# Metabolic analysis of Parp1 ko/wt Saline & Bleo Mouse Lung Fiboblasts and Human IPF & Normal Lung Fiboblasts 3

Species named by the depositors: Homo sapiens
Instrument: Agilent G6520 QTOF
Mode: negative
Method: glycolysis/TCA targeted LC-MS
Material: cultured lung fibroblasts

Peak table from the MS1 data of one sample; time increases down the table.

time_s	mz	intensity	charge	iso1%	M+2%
984	1005.971	8.4e2	-	-	-
984	442.113	7.4e2	-	-	-
985	909.053	5.6e2	-	-	-
986	241.216	1.1e3	-	-	-
986	181.060	6.0e2	-	-	-
987	388.012	1.2e3	-	-	-
987	171.101	8.5e2	-	-	-
987	227.201	7.9e2	-	-	-
988	856.979	7.9e2	-	-	-
988	262.086	6.1e2	-	-	-
988	638.139	5.6e2	-	-	-
989	197.056	9.3e2	-	-	-
989	242.078	7.4e2	-	-	-
990	143.104	8.7e2	-	-	-
990	350.039	7.6e2	-	-	-
990	198.085	7.5e2	-	-	-
991	857.969	1.0e3	-	-	-
991	983.995	9.5e2	-	-	-
992	160.007	1.6e3	-	-	-
992	248.074	1.0e3	-	-	-
992	281.247	9.7e2	-	-	-
992	155.082	9.0e2	-	-	-
992	679.102	8.5e2	-	-	-
993	695.078	7.6e2	-	-	-
993	193.056	6.5e2	-	-	-
993	142.020	5.8e2	-	-	-
993	153.067	5.7e2	-	-	-
994	177.033	1.4e3	-	-	-
994	260.086	1.3e3	-	-	-
994	156.988	6.8e2	-	-	-
994	699.210	6.3e2	-	-	-
995	959.981	1.3e3	-	-	-
995	366.028	7.7e2	-	-	-
995	658.129	7.6e2	-	-	-
996	366.034	7.9e2	-	-	-
996	121.029	7.7e2	-	-	-
996	679.109	7.1e2	-	-	-
997	318.076	1.3e3	-	-	-
997	258.919	9.6e2	-	-	-
999	827.984	1.2e3	-	-	-
999	1029.435	5.9e2	-	-	-
1000	958.398	8.1e2	-	-	-
1000	354.052	7.3e2	-	-	-
1001	253.217	6.3e2	-	-	-
1002	288.066	9.0e2	-	-	-
1002	403.992	6.7e2	-	-	-
1003	642.211	9.0e2	-	-	-
1003	174.956	6.0e2	-	-	-
1004	261.057	1.3e3	-	-	-
1004	130.088	1.2e3	-	-	-
1004	173.958	6.4e2	-	-	-
1005	330.061	1.1e3	-	-	-
1005	114.054	5.9e2	-	-	-
1006	281.059	1.1e3	-	-	-
1006	234.920	7.1e2	-	-	-
1006	339.032	5.6e2	-	-	-
1007	325.016	9.1e2	-	-	-
1007	176.983	8.9e2	-	-	-
1007	199.167	6.5e2	-	-	-
1008	233.922	5.6e2	-	-	-
1008	209.934	5.6e2	-	-	-
1009	134.893	1.4e3	-	-	-
1009	281.246	1.1e3	-	-	-
1009	258.921	9.7e2	-	-	-
1009	248.045	7.3e2	-	-	-
1009	994.027	6.1e2	-	-	-
1010	487.286	8.6e2	-	-	-
1011	288.907	1.1e3	-	-	-
1011	176.984	1.1e3	-	-	-
1012	136.933	7.2e2	-	-	-
1012	234.925	6.7e2	-	-	-
1012	978.976	6.6e2	-	-	-
1013	245.113	1.5e3	-	-	-
1013	288.910	9.2e2	-	-	-
1013	194.904	5.9e2	-	-	-
1014	285.101	1.1e3	-	-	-
1014	581.952	7.8e2	-	-	-
1014	281.250	7.0e2	-	-	-
1015	993.512	6.6e2	-	-	-
1016	235.177	6.3e2	-	-	-
1017	267.091	1.4e3	-	-	-
1018	187.098	6.8e2	-	-	-
1018	192.957	6.4e2	-	-	-
1019	274.110	1.4e3	-	-	-
1020	199.075	9.6e2	-	-	-
1021	233.079	1.4e3	-	-	-
1021	176.044	1.1e3	-	-	-
1021	152.938	1.0e3	-	-	-
1021	145.059	9.0e2	-	-	-
1021	267.987	9.0e2	-	-	-
1021	454.110	6.4e2	-	-	-
1021	584.120	6.0e2	-	-	-
1022	136.920	1.3e3	-	-	-
1022	539.092	6.6e2	-	-	-
1022	140.010	5.9e2	-	-	-
1023	351.100	1.5e3	-	-	-
1023	116.069	6.9e2	-	-	-
1023	170.904	6.6e2	-	-	-
1023	305.942	5.9e2	-	-	-
1024	517.110	1.3e3	-	-	-
